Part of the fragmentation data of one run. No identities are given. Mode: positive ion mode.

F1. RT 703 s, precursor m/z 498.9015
mz,Abundance
90.976,94
158.967,190
173.865,74
184.886,76
219.146,76
226.253,77
226.952,999
227.959,176
228.964,81
294.944,212
319.140,82
362.930,217
430.914,104
463.270,77
496.336,86
496.849,81
497.270,101
497.354,76

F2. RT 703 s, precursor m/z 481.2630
mz,Abundance
122.103,69
163.111,59
242.286,61
254.290,67
255.151,64
275.163,50
288.172,50
351.132,55
391.242,68
441.299,146
442.316,115
463.261,51
474.275,53
478.428,59
479.245,98
479.314,52
479.412,55
481.262,999

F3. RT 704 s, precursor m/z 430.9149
mz,Abundance
127.148,85
149.024,61
158.964,341
226.951,999
227.958,209
257.100,64
265.967,61
294.943,114
309.192,79
311.295,112
324.122,79
331.165,61
362.924,67
374.269,62
415.256,102
428.729,70
429.210,126
429.319,312

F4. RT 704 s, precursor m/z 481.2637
mz,Abundance
90.975,45
158.967,69
162.943,52
206.931,45
216.923,46
254.287,51
311.211,49
316.043,50
332.986,59
394.171,46
414.257,57
441.295,213
442.306,73
446.288,61
475.289,47
478.501,81
479.282,65
481.263,999

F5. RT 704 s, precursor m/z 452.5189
mz,Abundance
157.050,52
174.114,56
214.250,52
228.266,48
243.940,60
257.167,48
371.318,53
382.792,52
393.211,91
394.223,53
413.188,52
413.263,61
449.215,53
450.017,53
450.191,48
450.281,45
450.747,53
452.517,999

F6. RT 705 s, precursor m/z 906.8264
mz,Abundance
158.963,197
226.952,999
243.946,134
294.934,148
362.924,207
430.915,270
538.246,142
555.241,172
566.247,180
581.212,247
625.261,263
631.256,334
634.874,326
635.885,138
702.864,176
838.853,136
903.560,332
904.567,219

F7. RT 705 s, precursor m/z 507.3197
mz,Abundance
129.988,110
259.114,100
265.150,92
284.290,165
301.994,106
302.987,155
322.852,96
425.150,108
437.236,135
438.237,104
439.156,94
458.287,110
470.331,96
504.517,266
504.834,94
505.282,98
505.528,161
507.325,999

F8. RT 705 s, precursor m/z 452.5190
mz,Abundance
123.119,65
141.129,59
142.128,49
157.123,62
242.276,51
265.967,66
269.952,65
287.072,59
301.164,72
365.142,61
382.091,55
385.851,61
414.286,51
448.330,47
449.156,59
450.258,47
450.290,55
452.520,999

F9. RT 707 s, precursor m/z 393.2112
mz,Abundance
81.969,36
120.992,65
157.105,52
158.963,92
160.136,36
202.033,38
226.958,53
227.206,39
332.184,46
345.223,40
347.227,44
391.188,42
393.211,999

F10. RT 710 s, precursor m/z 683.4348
mz,Abundance
218.113,52
226.956,63
265.956,77
362.922,79
397.232,55
476.536,64
495.259,52
500.464,51
503.331,59
525.713,55
613.340,85
663.458,62
679.368,55
680.476,104
681.422,53
681.457,153
681.734,69
683.434,999

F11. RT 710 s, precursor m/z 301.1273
mz,Abundance
184.126,78
184.892,86
247.174,66
258.279,75
283.181,174
298.363,63
299.065,79
299.113,70
299.180,70
299.212,55
301.126,999

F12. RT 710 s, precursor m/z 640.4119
mz,Abundance
122.099,332
158.964,323
226.952,655
228.955,231
300.978,214
341.256,210
374.154,210
437.877,243
478.558,210
503.018,243
553.304,264
569.327,306
603.362,231
606.384,218
638.410,290
638.491,264
638.612,256
640.419,999

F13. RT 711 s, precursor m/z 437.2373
mz,Abundance
71.935,41
132.988,38
211.101,44
214.116,50
218.919,36
241.039,55
241.064,44
252.876,53
260.998,49
280.297,39
300.971,40
315.107,52
351.106,42
374.192,41
395.358,39
434.153,44
435.251,45
437.235,999

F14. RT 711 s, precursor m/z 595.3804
mz,Abundance
132.986,60
200.103,68
226.952,136
282.320,101
308.332,62
362.926,149
467.554,68
482.532,101
489.540,63
491.210,63
525.283,253
531.363,72
535.597,67
550.583,78
592.405,88
593.376,100
593.648,62
595.380,999

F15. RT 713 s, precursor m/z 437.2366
mz,Abundance
116.055,52
167.003,35
184.890,45
184.983,37
214.262,48
252.869,44
263.094,52
300.966,43
301.171,44
301.970,40
317.152,44
320.856,43
371.166,83
434.303,39
435.183,72
435.223,84
435.262,38
437.238,999

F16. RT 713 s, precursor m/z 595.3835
mz,Abundance
186.902,58
227.131,55
250.168,54
256.928,59
282.318,76
294.945,53
304.983,54
315.103,58
398.397,78
405.181,60
471.228,53
492.562,56
507.977,65
520.582,82
525.283,104
526.294,90
547.258,56
595.383,999

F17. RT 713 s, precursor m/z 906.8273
mz,Abundance
226.953,505
300.964,82
362.928,193
537.227,97
557.263,137
571.236,115
581.215,281
582.220,122
587.260,241
588.254,125
613.243,89
614.251,157
631.252,999
632.252,241
702.880,83
770.853,108
903.560,240
904.574,82

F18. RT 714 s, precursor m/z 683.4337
mz,Abundance
95.120,59
122.099,56
152.138,56
186.127,80
226.955,81
227.959,49
231.098,51
242.928,51
243.117,49
265.974,53
373.119,59
412.999,51
430.909,56
603.000,60
613.351,56
636.983,50
663.515,72
683.435,999

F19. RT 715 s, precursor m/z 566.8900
mz,Abundance
55.896,121
158.963,454
189.078,119
226.950,999
237.075,130
268.299,265
294.936,238
362.926,403
430.915,396
441.118,133
517.335,116
520.578,168
522.560,296
523.550,214
563.371,158
564.604,114
565.289,130
565.339,170

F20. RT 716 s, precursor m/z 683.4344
mz,Abundance
173.086,72
185.077,63
187.144,58
226.965,59
253.063,55
265.959,58
311.920,63
359.882,68
362.930,87
458.704,59
510.553,64
541.387,69
546.196,59
596.365,104
640.457,64
681.375,121
681.433,86
683.432,999

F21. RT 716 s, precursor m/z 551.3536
mz,Abundance
122.097,88
145.081,80
184.217,82
199.093,77
209.041,77
254.287,110
256.266,82
295.297,82
378.375,120
430.918,77
463.234,105
481.256,235
482.271,273
508.545,634
509.542,78
549.341,157
549.421,88
551.352,999

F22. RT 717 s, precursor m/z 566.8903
mz,Abundance
155.029,141
158.964,764
173.078,136
226.951,905
260.092,180
265.956,149
294.936,556
360.971,172
362.925,639
430.913,999
431.911,260
439.148,147
510.566,191
522.568,185
523.557,185
529.329,138
529.809,141
564.601,158

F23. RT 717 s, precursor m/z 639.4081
mz,Abundance
122.094,72
129.985,48
175.799,66
226.949,85
265.964,111
283.259,64
312.300,45
436.949,44
469.932,50
531.399,44
569.312,153
570.311,58
606.396,48
606.901,49
636.401,76
636.458,45
637.396,72
639.408,999

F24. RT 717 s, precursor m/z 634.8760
mz,Abundance
129.987,125
140.151,125
157.103,143
158.966,293
162.005,120
170.020,118
226.951,999
271.081,118
283.167,123
292.959,115
294.934,178
326.981,155
362.924,981
430.911,769
456.848,118
498.905,178
568.894,118
569.316,461

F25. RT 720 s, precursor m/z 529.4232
mz,Abundance
123.962,33
226.951,237
253.073,34
257.928,30
265.961,56
312.321,34
335.264,33
363.155,38
368.872,32
446.117,31
497.308,38
498.107,30
526.291,51
526.348,31
526.859,35
527.293,30
527.557,47
529.423,999

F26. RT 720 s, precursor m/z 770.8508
mz,Abundance
108.082,153
158.965,217
226.953,999
268.929,131
362.926,380
430.914,490
498.902,654
517.307,147
537.903,129
566.885,289
634.876,308
635.809,139
660.622,139
702.880,161
721.032,129
768.531,137
768.636,220
770.861,212

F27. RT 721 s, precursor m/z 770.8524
mz,Abundance
158.967,605
162.012,94
179.009,88
226.951,999
227.956,111
294.931,86
362.928,283
430.914,299
431.919,96
432.926,101
464.893,90
498.900,207
505.343,103
546.842,96
566.890,283
605.893,101
634.874,199
701.415,94

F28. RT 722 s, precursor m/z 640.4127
mz,Abundance
177.123,256
183.093,256
215.092,251
216.926,256
226.957,261
289.061,291
312.307,331
446.910,251
496.344,276
553.303,241
569.310,482
570.328,537
636.409,291
636.665,261
637.393,296
637.433,422
637.487,261
640.409,999

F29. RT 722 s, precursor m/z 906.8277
mz,Abundance
226.950,476
362.926,134
430.912,176
498.897,116
555.233,266
556.238,114
581.214,509
582.211,140
587.264,169
599.226,178
613.247,197
631.250,999
632.251,497
634.872,116
770.856,119
838.853,156
903.562,214
904.569,123

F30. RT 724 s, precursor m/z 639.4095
mz,Abundance
90.981,65
102.892,54
158.966,83
216.921,56
226.954,134
227.959,52
228.955,61
265.968,76
311.299,76
333.952,96
362.929,70
443.233,55
522.587,52
569.316,68
586.305,53
591.296,81
636.433,54
639.408,999

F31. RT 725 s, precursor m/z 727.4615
mz,Abundance
122.097,139
206.991,94
226.953,246
241.181,90
297.091,82
302.118,84
318.137,99
508.325,90
561.257,92
601.582,86
662.934,109
685.431,418
686.431,210
687.443,143
702.847,84
725.322,99
725.499,94
727.458,999

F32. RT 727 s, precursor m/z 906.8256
mz,Abundance
226.951,542
362.928,179
430.915,125
498.902,130
537.225,265
555.236,146
566.887,154
572.239,129
581.216,258
582.202,154
587.264,136
613.239,104
631.246,999
632.255,509
634.873,123
702.856,150
903.548,206
904.562,237

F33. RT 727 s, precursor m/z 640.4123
mz,Abundance
118.105,170
170.087,173
172.011,154
226.948,435
283.116,148
287.148,148
345.244,160
371.117,170
436.932,250
447.920,166
602.866,191
636.418,151
636.815,145
637.382,225
637.439,151
638.380,197
638.599,210
640.406,999

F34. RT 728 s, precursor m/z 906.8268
mz,Abundance
158.965,241
226.951,999
362.926,300
430.911,431
555.230,180
566.888,229
581.210,411
582.211,402
587.266,212
613.235,261
631.250,795
632.254,417
633.258,184
634.868,409
702.864,276
770.847,376
903.561,464
904.575,276

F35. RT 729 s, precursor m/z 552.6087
mz,Abundance
148.099,273
270.284,255
282.315,570
340.358,452
378.365,466
464.261,283
464.516,311
478.455,316
481.249,415
482.257,457
484.110,255
496.036,302
508.538,999
508.607,255
509.548,618
550.393,302
550.550,358
550.623,961

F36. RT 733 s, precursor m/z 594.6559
mz,Abundance
226.952,928
252.892,401
282.311,716
283.974,496
298.242,425
320.864,417
374.172,393
392.883,456
430.771,448
482.531,511
492.539,551
493.557,393
507.396,401
525.282,393
526.293,448
538.591,810
539.591,606
594.660,999

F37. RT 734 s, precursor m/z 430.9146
mz,Abundance
158.961,239
161.020,60
177.115,66
226.951,999
294.943,98
310.284,56
311.284,83
331.190,61
343.176,56
362.927,78
397.250,67
415.247,119
428.273,86
428.666,58
428.724,70
429.255,104
429.271,66
429.317,163

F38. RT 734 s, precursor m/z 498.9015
mz,Abundance
158.963,78
172.115,50
217.087,48
226.951,999
227.950,47
259.242,54
265.960,71
267.162,65
294.935,72
362.922,185
430.921,73
455.306,71
458.937,58
459.928,59
463.278,55
495.798,66
495.842,49
497.293,65

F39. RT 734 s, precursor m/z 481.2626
mz,Abundance
61.050,55
225.262,51
241.270,54
242.204,57
256.260,50
266.096,48
276.941,47
415.208,47
423.203,48
433.356,60
437.413,47
437.455,47
441.302,151
442.302,62
461.260,46
479.305,47
479.534,53
481.260,999

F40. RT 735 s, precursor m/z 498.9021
mz,Abundance
158.964,122
167.149,59
175.016,67
226.952,999
227.953,101
254.282,94
265.974,59
294.945,60
320.884,67
362.925,188
363.915,67
375.101,72
455.320,113
458.946,102
463.779,60
496.276,63
497.231,68
497.290,68

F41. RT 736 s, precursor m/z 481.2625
mz,Abundance
187.054,43
226.244,51
226.957,41
243.952,55
276.151,53
293.174,52
322.166,44
343.904,42
348.173,44
349.329,61
383.322,44
394.420,45
411.245,42
413.265,43
441.299,186
478.305,49
479.233,58
481.260,999

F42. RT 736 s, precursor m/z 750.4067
mz,Abundance
158.962,62
226.950,111
243.946,35
253.060,32
472.486,40
482.943,32
613.343,51
684.434,52
693.347,87
709.382,999
710.383,561
711.380,497
712.383,190
713.390,72
746.844,164
747.851,57
748.852,47
750.405,47

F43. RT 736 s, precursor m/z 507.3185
mz,Abundance
158.964,123
200.965,138
225.284,123
228.241,152
230.938,123
254.284,145
265.962,206
277.051,150
372.869,116
411.358,143
437.235,539
441.297,360
492.555,138
504.333,213
504.514,261
505.306,201
505.515,169
507.322,999

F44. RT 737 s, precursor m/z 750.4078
mz,Abundance
102.064,25
158.966,25
226.951,60
362.917,27
404.989,23
598.804,28
683.441,27
693.346,68
694.359,46
696.346,28
709.380,999
710.381,552
711.379,442
712.381,309
713.390,37
746.848,86
747.852,92
748.855,55

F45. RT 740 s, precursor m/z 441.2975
mz,Abundance
129.990,70
139.000,75
142.057,68
158.962,75
260.192,83
299.178,75
302.184,73
329.242,75
331.173,70
334.019,66
356.670,106
371.173,85
377.093,98
377.306,63
410.241,76
438.237,108
439.235,80
441.297,999

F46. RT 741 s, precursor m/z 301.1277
mz,Abundance
98.103,70
197.127,66
232.977,59
255.059,86
283.174,73
284.186,64
299.150,88
299.180,53
299.216,63
301.127,999

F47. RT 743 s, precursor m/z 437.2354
mz,Abundance
144.104,38
148.879,40
149.034,46
165.013,42
184.896,44
227.217,42
228.949,38
271.185,51
300.966,67
303.233,51
362.390,41
371.158,39
406.219,41
434.294,44
435.128,39
435.211,42
435.288,69
437.234,999

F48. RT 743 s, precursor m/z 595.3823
mz,Abundance
129.987,71
130.123,71
202.990,93
226.263,83
226.953,319
243.120,68
254.284,119
259.124,70
287.146,79
349.184,84
386.148,100
388.848,115
398.394,77
508.572,70
525.285,364
529.320,70
592.384,89
595.380,999

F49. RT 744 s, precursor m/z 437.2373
mz,Abundance
162.999,41
226.948,44
313.089,61
320.140,49
320.878,40
358.943,39
368.948,45
371.153,73
375.259,40
377.251,40
434.199,61
434.282,71
434.759,47
435.153,45
435.182,56
435.210,41
437.236,999

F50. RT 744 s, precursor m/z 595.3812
mz,Abundance
203.076,99
226.950,351
254.284,122
259.092,104
265.966,121
282.312,139
289.102,101
294.928,193
362.928,153
493.562,144
520.584,140
525.284,299
526.301,191
527.300,94
548.282,92
550.596,94
593.375,153
595.383,999

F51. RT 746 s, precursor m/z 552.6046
mz,Abundance
135.120,162
158.957,165
186.092,158
226.947,237
242.283,145
254.252,175
282.341,152
286.311,145
287.153,145
312.326,541
340.354,673
427.157,178
464.517,181
481.257,349
482.264,168
485.287,158
488.167,211
550.629,999

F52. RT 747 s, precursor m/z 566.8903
mz,Abundance
158.965,816
162.942,120
226.953,870
232.775,120
294.944,434
362.929,999
363.938,208
430.917,418
433.041,147
498.903,226
522.551,140
522.578,158
523.576,138
536.332,115
551.599,113
564.609,170
564.850,122
565.352,264

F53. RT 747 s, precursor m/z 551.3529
mz,Abundance
122.099,91
129.997,86
199.096,98
226.946,84
254.281,88
282.322,136
299.186,88
303.145,98
312.329,113
340.358,258
414.061,89
464.214,105
467.149,98
481.260,225
482.264,98
549.361,88
549.504,113
551.355,999

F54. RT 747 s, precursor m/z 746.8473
mz,Abundance
226.951,30
521.231,11
653.320,25
693.352,48
694.358,18
709.383,999
710.385,345
711.382,131
744.832,15
746.850,27

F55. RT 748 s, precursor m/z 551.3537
mz,Abundance
133.108,74
138.114,94
189.093,84
212.965,99
242.280,116
276.148,84
312.328,132
378.364,109
414.270,79
465.256,76
481.269,185
482.261,89
518.351,89
548.495,107
548.568,117
549.396,121
549.486,165
551.354,999

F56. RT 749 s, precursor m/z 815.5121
mz,Abundance
158.968,94
216.927,104
226.953,510
265.958,104
315.963,88
362.925,128
383.299,80
401.289,88
430.921,146
438.236,92
476.354,84
525.298,106
548.750,82
682.667,84
810.963,86
811.776,84
813.460,84
815.515,999

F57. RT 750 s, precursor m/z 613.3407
mz,Abundance
122.098,87
135.007,91
189.079,93
226.951,189
252.879,97
282.322,102
283.056,122
334.345,87
356.060,142
364.727,95
385.901,104
548.496,93
569.311,97
609.663,116
610.643,95
611.205,108
611.367,128
613.338,999

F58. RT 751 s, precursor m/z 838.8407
mz,Abundance
158.966,91
161.019,51
226.952,999
230.107,64
265.966,56
294.940,112
362.925,230
430.917,327
430.958,77
498.902,126
521.064,53
566.889,223
567.892,137
634.876,231
702.862,363
770.848,53
771.493,105
772.475,136

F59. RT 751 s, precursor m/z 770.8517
mz,Abundance
158.963,253
159.102,72
192.038,59
226.952,999
227.961,83
272.200,57
287.167,61
294.941,103
352.898,61
362.930,179
413.353,59
430.918,353
498.904,438
538.965,66
566.889,265
634.881,205
755.767,78
770.852,141

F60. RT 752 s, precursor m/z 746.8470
mz,Abundance
142.936,20
179.974,20
226.952,42
317.918,18
430.914,27
454.852,22
468.544,20
491.533,18
653.314,32
693.349,83
695.348,47
709.380,999
710.214,21
710.387,246
711.381,109
743.494,22
744.831,39
746.843,91

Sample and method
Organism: Cyanobacteria
Acquired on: maXis
Preparation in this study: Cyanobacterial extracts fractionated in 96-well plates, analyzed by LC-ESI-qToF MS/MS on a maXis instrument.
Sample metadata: method: LC-ESI-qToF MS/MS, maXis
Title: Cyanobacteria
MassIVE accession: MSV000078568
